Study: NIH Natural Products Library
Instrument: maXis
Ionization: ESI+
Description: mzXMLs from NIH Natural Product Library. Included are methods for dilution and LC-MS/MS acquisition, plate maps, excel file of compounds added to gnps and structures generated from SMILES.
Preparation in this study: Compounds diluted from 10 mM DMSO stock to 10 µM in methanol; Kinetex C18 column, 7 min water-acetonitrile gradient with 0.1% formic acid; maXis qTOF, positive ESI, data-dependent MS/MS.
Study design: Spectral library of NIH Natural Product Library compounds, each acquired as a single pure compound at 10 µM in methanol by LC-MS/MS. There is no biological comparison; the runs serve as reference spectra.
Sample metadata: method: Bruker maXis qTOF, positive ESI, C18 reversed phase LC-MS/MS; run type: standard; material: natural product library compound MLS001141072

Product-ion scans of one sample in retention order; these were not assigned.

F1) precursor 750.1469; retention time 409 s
119.007=25.34
147.125=30.88
164.926=25.81
302.209=24.43
385.168=36.40
693.356=49.78
709.373=100.00
710.385=77.44
711.376=63.57
712.385=35.03

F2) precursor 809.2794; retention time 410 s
100.917=67.23
227.201=72.13
311.254=100.00
380.847=68.86
414.995=65.60
474.281=62.28
562.801=62.28
565.297=72.13
610.177=67.23
690.267=68.86

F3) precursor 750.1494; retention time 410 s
326.936=13.59
385.186=21.53
693.330=15.38
695.341=18.97
695.411=12.56
709.381=100.00
710.379=46.14
711.370=42.82
712.377=13.84
712.423=13.07

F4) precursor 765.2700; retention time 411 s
135.003=86.75
185.885=79.23
198.000=79.23
243.929=92.48
286.970=84.87
436.254=84.87
451.158=77.35
492.950=79.23
672.518=100.00
763.603=92.48

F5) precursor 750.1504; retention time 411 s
161.058=18.36
449.127=15.73
653.319=22.62
693.355=29.83
709.378=100.00
710.380=69.82
711.360=31.81
711.402=25.59
712.382=41.97
713.396=22.29

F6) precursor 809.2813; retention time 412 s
112.990=84.92
174.792=100.00
187.125=81.15
227.963=77.35
424.835=100.00
475.702=86.77
531.645=73.58
609.724=88.69
620.891=94.31
765.348=88.69

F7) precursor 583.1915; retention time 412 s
170.049=60.00
223.990=71.40
282.286=60.00
314.023=78.57
325.321=60.00
347.889=74.27
385.177=100.00
471.199=60.00
577.542=64.30
581.619=74.27

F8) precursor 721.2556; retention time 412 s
110.092=93.21
175.034=98.28
185.883=91.50
226.946=77.93
275.935=100.00
353.985=71.18
371.157=72.86
453.770=83.00
525.275=74.57
582.344=88.14

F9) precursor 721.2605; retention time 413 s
129.988=75.05
175.145=72.08
184.897=72.08
349.025=89.75
371.162=82.40
416.268=73.56
436.079=79.43
525.281=100.00
672.337=73.56
678.357=77.95

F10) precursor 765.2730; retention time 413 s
163.843=80.81
184.879=76.96
360.848=76.96
366.785=75.00
371.143=73.11
381.774=69.26
383.183=69.26
589.363=71.15
601.924=100.00
719.287=76.96

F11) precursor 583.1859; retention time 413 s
175.092=87.26
226.952=100.00
251.121=81.79
282.276=79.99
283.256=76.38
285.058=79.99
301.140=79.99
310.313=94.53
347.165=92.73
354.175=81.79

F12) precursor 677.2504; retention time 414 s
129.991=64.92
226.967=68.81
232.036=71.45
346.784=67.51
371.164=71.45
481.271=100.00
565.576=71.45
579.161=70.16
632.482=64.92
644.148=72.75

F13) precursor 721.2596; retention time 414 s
184.908=75.93
185.089=49.37
205.084=50.63
207.190=68.38
234.163=56.98
273.186=51.92
385.174=100.00
525.296=48.11
526.296=48.11
610.783=59.49

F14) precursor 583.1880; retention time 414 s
201.127=75.87
250.171=72.45
251.170=86.20
254.213=75.87
265.948=68.97
355.283=100.00
379.213=79.35
502.263=81.06
581.368=82.77
581.419=79.35

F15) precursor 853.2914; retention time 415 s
158.966=100.00
197.973=81.67
319.109=75.00
473.172=71.67
480.783=66.67
496.294=81.67
618.678=65.00
709.666=75.00
807.951=65.00
811.428=78.33

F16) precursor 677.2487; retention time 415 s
270.961=85.18
348.938=98.13
396.333=98.13
469.346=85.18
518.419=85.18
534.112=88.86
536.644=90.72
602.339=92.59
615.422=88.86
661.445=100.00

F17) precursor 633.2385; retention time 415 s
186.087=62.50
226.228=73.60
226.968=69.47
282.686=59.73
304.835=65.30
329.754=75.00
371.153=69.47
485.045=69.47
554.378=59.73
597.085=100.00

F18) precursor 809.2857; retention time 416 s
158.962=80.04
226.948=81.68
290.859=66.68
346.771=100.00
417.234=70.01
503.876=71.70
510.870=93.35
573.172=68.37
575.371=73.34
738.507=68.37

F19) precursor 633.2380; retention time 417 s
132.986=52.08
133.079=53.12
292.187=55.20
305.157=53.12
337.017=48.96
371.171=48.96
437.240=100.00
494.987=50.00
598.387=53.12
607.648=53.12

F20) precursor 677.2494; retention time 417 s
134.994=100.00
158.956=96.13
293.161=84.33
311.251=92.20
314.931=90.23
436.447=88.26
489.384=82.36
502.968=86.30
584.741=88.26
675.382=88.26

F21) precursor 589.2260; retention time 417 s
283.258=69.66
316.194=71.47
363.292=76.81
379.082=82.18
393.228=73.23
438.162=69.66
498.843=89.33
541.097=83.95
555.389=100.00
571.394=82.18

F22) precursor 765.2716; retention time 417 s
121.059=75.46
158.966=71.66
184.883=84.88
301.905=86.78
320.879=75.46
371.165=100.00
374.326=100.00
503.754=79.22
547.072=77.32
704.754=82.98

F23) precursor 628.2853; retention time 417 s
177.105=59.72
185.081=65.67
214.123=56.74
231.279=73.14
252.879=58.20
381.333=62.70
412.190=71.63
437.237=88.04
582.875=61.18
610.635=100.00

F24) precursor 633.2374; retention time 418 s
154.994=76.28
357.236=72.91
376.764=81.35
451.015=74.61
487.197=74.61
523.782=93.27
560.456=83.05
568.358=79.64
612.086=74.61
630.421=100.00

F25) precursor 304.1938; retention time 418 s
132.987=31.32
201.116=42.43
212.242=100.00
223.098=33.33
238.216=35.35
267.055=20.20
268.841=8.08

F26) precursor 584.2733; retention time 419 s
107.068=100.00
133.088=77.18
172.921=75.46
218.037=71.97
285.116=84.24
380.155=82.45
398.204=94.72
458.302=93.01
581.359=87.73
582.273=71.97

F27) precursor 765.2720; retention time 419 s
219.029=93.79
271.153=77.08
288.916=75.01
298.910=77.08
376.254=85.41
407.243=79.21
486.727=95.86
512.231=100.00
599.068=93.79
761.555=97.93

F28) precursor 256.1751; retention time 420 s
105.067=55.42
107.086=41.56
150.903=64.63
154.063=98.53
159.106=55.42
209.010=64.63
211.116=52.32
212.132=100.00
238.083=47.72
240.815=43.07

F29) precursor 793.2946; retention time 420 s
129.984=100.00
208.909=87.51
225.924=81.27
275.955=79.21
388.862=100.00
405.200=83.33
409.224=95.87
409.264=87.51
463.792=89.63
714.390=95.87

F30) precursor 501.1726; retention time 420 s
158.961=78.57
179.153=92.87
223.865=87.48
226.940=75.01
397.159=100.00
405.248=89.26
413.192=73.23
426.428=75.01
473.777=75.01
482.879=87.48
